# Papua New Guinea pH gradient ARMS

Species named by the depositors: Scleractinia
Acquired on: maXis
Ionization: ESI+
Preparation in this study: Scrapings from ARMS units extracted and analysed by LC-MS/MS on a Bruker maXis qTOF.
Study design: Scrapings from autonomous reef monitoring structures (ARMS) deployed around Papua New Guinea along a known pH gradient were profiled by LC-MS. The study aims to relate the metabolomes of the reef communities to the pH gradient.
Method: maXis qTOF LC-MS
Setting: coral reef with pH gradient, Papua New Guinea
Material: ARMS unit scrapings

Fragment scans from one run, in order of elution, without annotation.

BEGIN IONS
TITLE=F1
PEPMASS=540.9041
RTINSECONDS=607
129.990 8
133.985 9
135.002 8
142.941 9
158.961 16
197.976 8
200.949 100
201.956 8
226.949 34
252.868 10
265.968 8
269.064 12
270.974 9
283.278 10
END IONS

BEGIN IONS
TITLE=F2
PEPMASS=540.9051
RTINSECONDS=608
129.988 14
130.996 11
135.009 19
159.969 11
165.087 11
200.950 100
202.966 14
226.958 16
243.943 12
246.223 11
265.956 18
505.318 13
537.573 15
538.590 23
END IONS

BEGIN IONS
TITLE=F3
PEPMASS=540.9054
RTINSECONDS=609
129.988 24
158.969 17
200.950 100
226.950 38
242.930 14
265.964 24
298.919 13
336.925 68
362.918 13
399.166 14
402.062 14
537.587 16
538.592 19
539.279 14
END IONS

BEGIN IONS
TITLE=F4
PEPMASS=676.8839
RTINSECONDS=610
158.961 22
200.951 16
226.952 46
242.922 13
265.962 20
336.926 100
404.918 40
405.040 13
406.953 12
472.904 27
540.878 16
608.870 12
645.198 14
673.627 18
END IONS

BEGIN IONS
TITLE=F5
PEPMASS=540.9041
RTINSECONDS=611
138.062 15
158.958 19
173.079 17
200.950 100
226.951 59
239.969 17
243.953 16
265.960 33
320.866 16
330.969 19
336.925 56
362.923 25
378.959 16
537.589 17
END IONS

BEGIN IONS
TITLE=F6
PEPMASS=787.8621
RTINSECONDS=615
116.020 18
158.963 45
200.952 31
226.952 100
294.940 23
310.925 20
362.927 36
378.917 36
447.907 54
469.923 29
472.905 26
515.886 28
598.848 22
785.536 20
END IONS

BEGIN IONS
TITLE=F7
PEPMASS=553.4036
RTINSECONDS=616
129.993 7
142.934 6
158.964 28
192.155 6
198.996 6
213.932 6
226.949 15
263.195 12
265.975 9
267.158 6
313.177 100
314.181 15
315.179 6
366.900 6
END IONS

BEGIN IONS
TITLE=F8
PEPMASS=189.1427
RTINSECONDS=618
106.899 9
121.081 12
133.886 12
134.094 100
135.097 17
144.059 12
145.086 12
148.073 12
148.105 14
149.117 48
150.122 11
160.115 11
174.089 12
174.118 11
END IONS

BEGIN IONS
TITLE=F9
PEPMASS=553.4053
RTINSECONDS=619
107.964 8
158.962 21
200.952 15
216.921 22
226.948 17
263.195 20
312.980 7
313.178 100
314.186 19
333.168 7
336.919 15
375.065 8
515.217 7
551.623 7
END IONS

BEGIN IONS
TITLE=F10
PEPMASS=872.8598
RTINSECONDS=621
158.962 20
200.953 22
226.949 100
242.934 28
352.902 19
430.910 31
537.915 20
600.867 19
631.810 23
640.821 20
650.896 26
666.840 21
667.868 17
737.765 19
END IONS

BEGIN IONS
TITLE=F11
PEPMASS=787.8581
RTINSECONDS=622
129.989 14
146.117 14
175.094 14
226.950 100
227.964 15
239.962 16
265.966 17
311.928 18
336.922 16
362.925 28
378.904 20
380.909 22
430.913 19
605.903 15
END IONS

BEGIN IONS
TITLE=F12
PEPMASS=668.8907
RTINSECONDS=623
149.024 28
158.965 18
226.950 100
244.920 20
294.940 20
326.892 27
362.926 40
430.912 42
464.904 18
472.898 18
498.901 24
499.903 18
566.889 24
665.565 19
END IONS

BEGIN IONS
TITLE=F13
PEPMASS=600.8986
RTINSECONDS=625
158.963 43
200.950 30
226.949 100
227.955 22
228.950 18
294.935 22
362.926 43
380.083 17
391.127 16
430.918 28
558.557 29
561.384 17
598.402 19
599.292 16
END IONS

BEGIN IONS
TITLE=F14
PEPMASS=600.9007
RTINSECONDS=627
158.962 18
192.996 15
226.951 100
227.954 14
259.920 13
283.317 14
294.933 12
339.147 12
362.929 30
366.899 12
378.905 12
430.912 19
519.371 12
566.906 19
END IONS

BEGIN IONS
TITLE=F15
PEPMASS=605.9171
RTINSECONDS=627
90.974 20
129.985 20
131.996 19
158.962 35
197.970 23
198.958 21
200.952 100
226.951 36
230.936 20
235.129 38
265.962 37
336.928 42
469.327 20
603.418 25
END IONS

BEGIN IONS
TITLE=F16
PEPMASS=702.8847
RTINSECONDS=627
158.964 16
226.950 100
227.956 3
228.957 3
234.141 4
269.191 4
294.940 11
301.212 4
362.928 30
363.935 6
364.941 4
366.930 3
430.915 20
472.891 4
END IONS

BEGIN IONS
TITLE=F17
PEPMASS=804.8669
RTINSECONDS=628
158.961 22
226.950 100
294.940 15
362.926 21
404.917 14
404.945 13
430.924 50
498.901 20
504.995 13
531.874 13
621.971 14
634.874 15
715.596 12
744.861 13
END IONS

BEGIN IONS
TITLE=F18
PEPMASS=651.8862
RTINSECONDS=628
107.967 18
158.968 28
169.052 19
174.939 16
200.956 39
226.950 100
227.952 16
242.926 26
243.936 34
294.942 18
319.242 19
336.926 17
380.818 19
407.858 17
END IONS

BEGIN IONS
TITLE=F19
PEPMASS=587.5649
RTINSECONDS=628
158.965 42
226.955 87
226.997 53
265.963 44
295.150 42
336.928 41
362.933 100
366.907 38
384.083 40
404.913 44
469.923 44
519.295 45
554.382 43
584.917 45
END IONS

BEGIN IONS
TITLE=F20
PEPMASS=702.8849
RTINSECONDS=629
158.965 10
226.952 100
226.983 6
227.951 5
228.955 5
250.163 3
294.943 16
295.940 4
362.930 35
395.106 4
430.916 16
431.929 6
497.439 4
498.907 6
END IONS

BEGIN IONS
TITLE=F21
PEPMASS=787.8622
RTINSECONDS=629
158.966 32
200.951 18
226.953 100
242.923 20
362.927 23
378.914 14
379.916 19
423.894 16
430.917 16
447.932 15
462.866 15
472.905 15
503.007 15
608.878 14
END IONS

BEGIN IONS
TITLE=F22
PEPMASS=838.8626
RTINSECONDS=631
98.957 6
158.967 10
226.951 65
227.951 9
294.937 9
362.929 68
363.938 14
364.924 11
365.910 6
430.916 100
498.908 22
499.913 7
566.894 16
634.873 13
END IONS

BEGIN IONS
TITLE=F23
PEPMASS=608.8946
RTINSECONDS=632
107.967 9
158.961 19
200.952 100
201.049 8
226.952 29
265.955 15
270.979 12
271.116 7
281.290 8
284.302 9
294.944 7
295.932 7
336.925 16
540.350 8
END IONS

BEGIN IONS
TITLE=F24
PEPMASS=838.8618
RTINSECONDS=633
158.958 11
226.950 95
227.954 14
294.939 19
362.926 67
363.923 18
430.912 100
431.915 16
498.901 54
499.904 9
566.888 15
634.888 10
694.844 11
703.385 9
END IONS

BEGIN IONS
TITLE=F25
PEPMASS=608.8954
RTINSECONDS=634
106.948 14
123.045 13
158.962 14
164.917 11
200.952 100
226.950 49
243.938 20
265.960 21
312.040 12
336.922 26
338.938 12
362.938 12
435.344 12
489.356 11
END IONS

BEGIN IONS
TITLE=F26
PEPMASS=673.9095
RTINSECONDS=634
149.024 20
198.956 15
200.948 99
226.951 41
228.957 15
265.962 47
307.211 19
334.964 17
336.924 100
362.918 23
375.936 15
413.245 15
430.937 17
445.375 16
END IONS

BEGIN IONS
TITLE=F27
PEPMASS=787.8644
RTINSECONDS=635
158.960 29
226.949 100
297.024 18
311.018 17
311.935 26
362.928 64
379.917 21
381.136 21
430.915 44
446.881 22
447.906 27
468.091 18
505.116 18
605.890 25
END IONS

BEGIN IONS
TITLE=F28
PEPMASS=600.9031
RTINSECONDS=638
158.986 16
226.982 100
227.981 9
243.971 10
293.238 9
294.981 13
310.964 8
362.978 32
370.242 9
430.979 18
498.981 12
558.638 9
566.966 12
582.981 10
END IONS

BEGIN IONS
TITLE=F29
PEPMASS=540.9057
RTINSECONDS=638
130.001 15
133.004 18
135.017 17
142.963 12
158.985 27
199.012 13
200.981 100
226.982 51
269.095 17
285.335 16
299.362 17
484.324 13
537.648 12
538.684 15
END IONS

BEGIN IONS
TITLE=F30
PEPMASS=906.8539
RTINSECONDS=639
158.973 19
226.962 61
294.948 12
362.950 34
404.953 12
430.937 100
498.928 44
566.923 36
634.909 22
635.922 20
694.886 12
702.900 13
703.908 13
770.884 13
END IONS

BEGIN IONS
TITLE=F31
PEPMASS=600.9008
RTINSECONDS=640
158.976 17
226.971 100
227.984 10
228.979 10
294.964 20
362.957 26
363.970 10
373.975 9
415.066 10
430.958 21
437.214 9
450.937 10
493.183 10
566.943 14
END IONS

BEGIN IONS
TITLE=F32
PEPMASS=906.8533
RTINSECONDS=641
159.003 18
227.008 60
345.215 9
363.019 80
431.021 100
432.027 8
499.033 60
500.031 15
517.198 10
567.035 22
568.041 9
568.091 9
635.036 20
703.036 18
END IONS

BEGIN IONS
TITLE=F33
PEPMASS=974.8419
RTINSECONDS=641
184.826 15
227.008 33
363.017 53
383.383 16
405.009 15
431.024 95
499.025 65
500.031 16
567.032 100
635.039 50
636.044 17
703.037 31
703.487 13
771.055 16
END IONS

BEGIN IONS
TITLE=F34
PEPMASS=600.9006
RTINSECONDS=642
159.001 19
227.007 100
228.008 12
327.079 11
356.985 10
363.016 32
394.983 15
400.066 12
431.022 18
432.038 10
485.234 11
499.019 24
499.056 12
517.479 10
END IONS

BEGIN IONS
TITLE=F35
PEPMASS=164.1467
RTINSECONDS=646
94.065 10
115.049 9
118.062 10
119.072 15
120.079 36
121.087 11
122.090 10
134.095 82
135.103 100
136.106 19
147.086 10
148.114 11
149.081 10
149.120 20
END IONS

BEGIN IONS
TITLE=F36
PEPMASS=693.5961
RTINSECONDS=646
129.984 54
158.968 39
206.115 29
216.921 58
226.949 100
265.955 32
266.977 30
294.937 70
362.940 35
363.938 32
421.207 27
434.164 30
557.373 31
690.820 32
END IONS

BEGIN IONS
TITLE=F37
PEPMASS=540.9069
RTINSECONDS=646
158.963 41
197.931 14
200.950 100
221.978 13
226.948 13
252.876 12
265.962 26
266.961 14
310.925 19
331.141 15
349.348 13
478.328 12
538.599 12
539.339 18
END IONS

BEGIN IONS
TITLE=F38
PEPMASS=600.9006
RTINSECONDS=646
158.962 42
217.098 15
226.951 100
227.961 14
336.928 16
362.927 55
419.416 15
422.896 15
430.909 45
431.918 20
463.990 15
535.748 17
559.047 22
567.897 23
END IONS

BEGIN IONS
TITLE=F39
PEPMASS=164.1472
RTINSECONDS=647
106.070 7
107.070 9
116.055 8
120.080 22
121.086 17
122.111 7
123.085 7
134.095 58
135.104 100
136.105 10
148.111 13
149.117 16
150.123 12
164.144 18
END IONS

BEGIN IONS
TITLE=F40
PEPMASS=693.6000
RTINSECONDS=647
158.961 58
216.920 100
226.951 81
430.905 24
434.893 20
441.304 18
472.906 30
476.862 21
498.933 20
539.920 22
540.891 19
558.477 19
570.877 27
691.657 21
END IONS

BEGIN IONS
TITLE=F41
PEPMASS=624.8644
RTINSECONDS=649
158.964 22
200.950 28
201.957 11
218.916 16
226.951 100
277.027 13
289.172 11
294.944 17
336.926 20
558.456 12
558.605 11
621.551 12
623.001 16
623.279 12
END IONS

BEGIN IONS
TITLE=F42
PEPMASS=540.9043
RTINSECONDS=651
158.964 43
197.970 27
200.952 100
226.951 62
265.957 52
268.964 26
270.979 43
294.930 29
336.929 60
362.931 24
404.916 33
407.083 22
425.891 21
504.754 28
END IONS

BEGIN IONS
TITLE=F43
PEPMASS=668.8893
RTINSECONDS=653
149.021 29
150.120 18
158.964 22
226.952 100
294.937 35
328.892 15
362.926 29
430.909 60
465.232 16
498.909 31
566.884 24
634.889 19
665.557 18
666.540 34
END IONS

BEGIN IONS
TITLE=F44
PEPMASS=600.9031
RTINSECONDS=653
158.964 35
159.964 17
211.023 18
226.949 100
226.993 17
265.963 17
294.936 37
328.889 15
362.928 59
430.912 43
498.894 16
510.319 15
559.295 16
599.253 16
END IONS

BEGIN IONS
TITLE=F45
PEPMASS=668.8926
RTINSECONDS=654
127.144 12
158.967 15
226.952 100
256.964 11
336.941 12
362.931 69
396.881 12
430.918 42
498.892 11
511.916 11
566.891 18
567.918 12
602.467 12
634.879 14
END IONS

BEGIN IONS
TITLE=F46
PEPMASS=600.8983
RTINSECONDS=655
158.965 16
175.035 12
213.089 13
226.949 100
227.955 20
294.938 23
326.923 14
362.925 57
430.921 21
431.926 11
437.882 13
448.094 12
476.874 12
498.934 22
END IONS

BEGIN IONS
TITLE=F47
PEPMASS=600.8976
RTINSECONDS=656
158.963 22
190.921 11
226.951 100
279.170 11
294.939 15
356.221 10
362.932 22
363.952 14
406.903 10
430.911 31
498.901 20
544.958 10
558.547 10
566.903 13
END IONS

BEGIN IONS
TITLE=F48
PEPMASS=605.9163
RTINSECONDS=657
129.986 61
158.962 35
197.984 25
200.949 100
226.947 91
265.961 32
266.977 15
294.944 17
315.129 14
317.934 18
336.950 19
341.956 21
362.933 15
369.204 17
END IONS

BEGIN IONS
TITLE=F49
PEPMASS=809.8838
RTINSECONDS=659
129.984 18
150.128 58
200.945 18
226.948 100
265.959 39
336.919 47
379.913 24
402.937 18
404.917 23
427.996 20
430.917 23
469.921 26
472.905 20
540.903 31
END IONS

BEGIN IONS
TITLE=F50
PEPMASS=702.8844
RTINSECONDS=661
158.978 12
226.973 100
227.976 5
228.975 4
281.966 3
294.969 10
362.964 27
363.962 3
364.962 3
430.958 11
472.936 3
498.953 3
566.935 2
702.889 3
END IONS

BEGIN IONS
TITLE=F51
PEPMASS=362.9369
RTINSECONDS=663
90.990 29
91.895 17
158.981 100
159.983 26
200.002 25
226.127 18
226.972 64
230.080 22
232.081 40
234.079 18
268.999 17
299.249 18
305.194 19
361.172 27
END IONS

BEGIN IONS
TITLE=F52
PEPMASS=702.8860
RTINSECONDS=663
158.980 19
197.991 2
226.975 100
227.978 5
228.973 3
242.947 3
265.991 2
294.968 17
362.965 34
363.893 3
363.970 6
428.213 3
430.961 11
498.960 4
END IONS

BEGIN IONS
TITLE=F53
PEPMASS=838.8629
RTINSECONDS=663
158.980 13
226.974 72
294.969 13
329.158 6
362.965 63
363.974 7
430.959 100
431.967 7
432.965 10
498.956 28
499.948 8
506.129 6
566.948 15
703.933 6
END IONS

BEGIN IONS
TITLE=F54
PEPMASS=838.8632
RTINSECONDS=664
95.083 7
158.965 11
226.952 100
294.941 12
362.929 70
363.934 13
430.917 95
431.920 11
432.918 8
498.904 23
566.892 22
634.878 16
701.964 9
702.862 8
END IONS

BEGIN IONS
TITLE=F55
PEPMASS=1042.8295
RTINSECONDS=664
158.963 18
226.956 100
362.926 31
430.919 81
498.913 38
566.902 70
634.884 82
636.871 19
702.872 37
702.962 20
770.871 40
785.181 17
910.281 24
1042.832 17
END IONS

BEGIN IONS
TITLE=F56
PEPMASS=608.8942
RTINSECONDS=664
158.968 14
200.950 100
221.976 12
226.951 49
230.922 12
242.941 11
243.944 30
265.961 20
270.982 19
320.873 14
336.925 16
362.919 13
448.945 16
472.909 12
END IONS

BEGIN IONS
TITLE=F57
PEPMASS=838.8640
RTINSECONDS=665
226.954 60
294.939 16
362.929 64
363.933 9
430.920 100
430.976 8
431.924 8
498.908 22
499.914 8
566.889 14
568.912 6
634.878 7
634.896 8
836.620 7
END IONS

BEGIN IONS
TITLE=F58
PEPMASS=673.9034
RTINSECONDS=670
129.985 20
197.977 23
200.955 47
226.948 100
265.962 59
267.980 17
285.108 18
294.936 19
301.208 20
336.932 39
362.914 19
363.931 17
402.940 18
437.184 20
END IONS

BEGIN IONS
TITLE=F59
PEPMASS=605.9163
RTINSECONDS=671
129.987 15
158.964 29
200.950 75
226.951 100
227.960 15
239.968 18
265.960 55
336.925 35
362.929 15
367.905 21
424.232 15
497.161 18
547.349 16
603.449 17
END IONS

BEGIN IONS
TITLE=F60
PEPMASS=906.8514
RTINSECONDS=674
226.955 42
227.960 8
294.947 10
362.933 42
430.923 100
431.930 15
498.914 50
499.918 9
566.906 33
579.231 9
634.890 20
702.875 12
770.868 8
906.858 11
END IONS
